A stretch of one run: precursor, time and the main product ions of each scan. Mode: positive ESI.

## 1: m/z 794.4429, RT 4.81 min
539.291:22 538.282:65 533.316:14 532.310:55 504.310:28 500.216:13 498.289:26 481.281:19 480.278:50 463.269:34 462.267:100 420.234:14 419.226:55 401.213:16 367.230:14 337.252:20 263.137:81 249.125:25

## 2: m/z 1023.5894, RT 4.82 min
1015.605:15 1014.592:14 1013.603:13 538.286:25 533.325:16 518.308:20 517.298:34 516.294:100 500.300:21 499.293:39 498.286:94 482.301:18 481.282:18 480.275:81 464.277:16 463.265:24 462.267:65 338.242:9

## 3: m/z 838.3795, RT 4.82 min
753.308:5 752.300:4 645.314:5 550.257:4 538.282:5 515.148:4 499.294:4 498.279:4 480.272:14 464.274:3 463.271:4 462.264:15 337.259:4 281.139:5 280.133:15 279.133:100 229.154:5 177.060:4

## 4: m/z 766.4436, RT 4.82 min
517.303:12 516.298:24 500.299:11 499.292:19 498.285:52 481.273:24 480.272:85 480.199:13 479.206:22 464.281:24 463.272:28 462.266:100 337.262:16 316.167:11 303.171:68 263.143:11 245.127:9 231.098:41

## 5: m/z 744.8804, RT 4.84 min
490.259:11 489.253:27 488.251:100 480.273:8 470.238:7 463.270:10 342.180:18 261.163:11 260.159:90 243.142:6 229.159:8 215.140:7 213.156:11 201.107:6 185.170:7 148.082:6 147.078:91 130.053:9

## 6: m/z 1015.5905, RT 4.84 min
538.274:5 520.259:6 518.318:6 517.302:12 516.298:38 500.294:9 499.286:31 498.284:86 483.297:5 482.284:12 481.282:31 480.279:74 478.262:9 465.288:8 464.281:34 463.270:41 462.267:100 337.249:17

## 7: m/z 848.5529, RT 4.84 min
807.993:19 517.291:6 516.301:11 499.287:9 498.288:24 482.272:5 481.279:19 480.279:52 464.265:9 463.270:33 462.266:100 338.256:7 337.246:18 323.164:5 297.240:6 279.134:30 265.154:6 199.061:6

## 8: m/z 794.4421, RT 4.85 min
539.283:13 538.283:75 532.321:13 520.271:23 516.298:17 504.318:18 499.284:13 498.295:20 481.274:22 480.281:19 476.275:11 464.275:15 463.265:40 462.264:100 419.226:19 337.254:22 318.177:11 263.134:20

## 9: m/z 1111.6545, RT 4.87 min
1111.658:33 884.520:37 883.510:100 865.484:16 783.456:22 782.465:44 683.396:24 568.366:21 542.308:16 516.296:19 499.293:22 498.283:47 481.280:18 464.276:16 463.272:35 462.258:65 455.281:21 342.206:18

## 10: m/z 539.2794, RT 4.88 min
520.264:8 503.263:9 502.261:22 486.245:6 485.251:10 484.249:31 423.285:6 414.264:8 413.262:28 396.255:7 395.250:22 377.239:6 359.233:8 337.258:6 235.109:12 169.103:5 148.006:100 110.075:8

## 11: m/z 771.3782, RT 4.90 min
516.303:6 498.285:23 481.278:14 481.220:7 480.275:36 479.197:10 470.262:8 464.267:8 463.268:31 462.266:100 357.139:7 356.131:44 337.249:21 305.185:16 304.172:15 303.168:84 181.104:12 180.103:70

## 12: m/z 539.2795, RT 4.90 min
520.273:16 503.260:10 502.253:22 485.249:12 484.246:35 414.263:9 413.265:36 396.255:8 395.255:14 377.240:10 359.230:7 337.252:11 235.108:16 201.120:8 148.006:100 129.107:8 120.081:7 110.075:8

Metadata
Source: Mus musculus
MS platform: maXis 4G
Sample: treatment: taurocholic acid gavage; material: jejunum; extract: methanol-water (7:3)
Project: Bile acids gavage experiment
